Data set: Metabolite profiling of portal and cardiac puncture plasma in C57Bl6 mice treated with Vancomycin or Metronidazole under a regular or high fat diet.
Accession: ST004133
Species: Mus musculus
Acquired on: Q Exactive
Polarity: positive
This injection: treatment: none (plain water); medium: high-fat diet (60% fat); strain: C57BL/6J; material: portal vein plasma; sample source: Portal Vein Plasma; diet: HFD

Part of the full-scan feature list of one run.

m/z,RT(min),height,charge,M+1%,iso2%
135.101,0.37,5.0e5,-,-,-
240.179,0.38,1.2e6,-,-,-
100.075,0.40,2.6e5,-,-,-
184.985,0.42,3.1e5,-,-,-
144.981,0.42,1.4e6,1,6,61
163.132,0.42,1.1e6,-,-,-
196.153,0.42,6.3e5,1,10,-
296.043,0.43,5.5e5,-,-,-
79.021,0.48,8.5e5,1,3,-
171.148,0.49,5.7e5,-,-,-
140.106,0.51,1.8e5,-,-,-
79.021,0.52,9.2e5,-,-,-
130.060,0.56,2.9e5,-,-,-
135.101,0.57,4.1e5,-,-,-
171.148,0.59,5.7e5,-,-,-
86.096,0.59,5.0e5,-,-,-
114.091,0.59,2.5e5,-,-,-
79.021,0.59,9.2e5,-,-,-
163.132,0.61,9.5e5,-,-,-
100.075,0.62,2.6e5,-,-,-
131.533,0.62,2.4e5,-,-,-
163.132,0.65,9.5e5,-,-,-
171.148,0.65,5.9e5,-,-,-
74.096,0.66,2.5e6,-,-,-
86.096,0.66,3.7e5,-,-,-
114.091,0.66,2.4e5,-,-,-
171.148,0.69,5.7e5,-,-,-
79.021,0.70,9.1e5,-,-,-
83.060,0.70,1.9e5,-,-,-
171.148,0.71,6.4e5,-,-,-
86.096,0.71,4.3e5,-,-,-
114.091,0.72,2.3e5,-,-,-
83.060,0.73,1.8e5,-,-,-
114.091,0.74,2.4e5,-,-,-
74.096,0.75,1.7e6,-,-,-
171.148,0.77,6.7e5,-,-,-
163.132,0.77,9.6e5,-,-,-
79.021,0.77,9.2e5,-,-,-
130.060,0.77,4.2e5,-,-,-
102.127,0.79,2.3e5,-,-,-
171.148,0.81,5.6e5,-,-,-
79.021,0.85,9.1e5,-,-,-
114.091,0.85,2.6e5,-,-,-
130.060,0.88,4.4e5,-,-,-
86.096,0.88,3.7e5,-,-,-
171.148,0.88,6.0e5,-,-,-
100.075,0.89,2.3e5,-,-,-
131.533,0.89,2.5e5,-,-,-
74.096,0.92,1.1e6,-,-,-
86.096,0.93,4.1e5,-,-,-
171.148,0.93,6.0e5,-,-,-
223.987,0.93,4.9e5,-,-,-
173.078,0.94,3.1e5,1,7,-
114.091,0.95,2.4e5,-,-,-
171.148,0.95,6.6e5,-,-,-
74.096,0.95,1.1e6,-,-,-
100.075,0.95,2.4e5,-,-,-
194.065,0.98,5.5e5,-,-,-
266.031,0.99,2.0e5,-,-,-
177.038,0.99,7.4e5,1,6,1
131.533,0.99,2.8e5,-,-,-
111.020,0.99,2.8e5,-,-,-
79.021,1.01,7.5e5,-,-,-
206.047,1.01,3.0e5,1,10,-
223.073,1.01,8.6e5,1,8,5
136.039,1.01,1.8e5,-,-,-
86.096,1.03,3.2e5,-,-,-
154.049,1.04,4.2e5,-,-,-
318.876,1.04,1.9e5,-,-,-
151.086,1.05,1.9e5,1,12,-
133.052,1.06,2.6e5,-,-,-
211.111,1.06,2.2e5,-,-,-
250.036,1.07,8.1e5,-,-,-
151.096,1.09,1.9e6,-,-,-
369.349,1.09,1.5e6,-,-,-
114.091,1.09,2.4e5,-,-,-
370.352,1.11,4.1e5,1,15,-
168.122,1.11,4.1e5,-,-,-
83.060,1.11,2.3e5,-,-,-
171.148,1.11,6.1e5,-,-,-
131.533,1.11,2.6e5,-,-,-
250.986,1.13,1.3e6,-,-,-
163.132,1.14,9.1e5,-,-,-
519.013,1.19,2.2e5,-,-,-
473.955,1.19,2.0e5,-,-,-
196.125,1.20,2.2e5,-,-,-
241.002,1.21,5.6e5,-,-,-
212.148,1.21,1.8e5,-,-,-
114.091,1.22,2.5e5,-,-,-
163.132,1.24,9.2e5,-,-,-
144.981,1.24,4.2e5,-,-,-
146.980,1.24,2.7e5,-,-,-
195.122,1.26,2.5e6,-,-,-
296.044,1.29,6.0e5,1,5,-
130.060,1.30,5.3e5,1,6,2
85.039,1.30,2.6e5,-,-,-
173.078,1.30,2.5e5,1,7,-
131.533,1.30,2.0e5,-,-,-
256.174,1.30,3.9e5,-,-,-
116.984,1.31,2.7e5,-,-,-
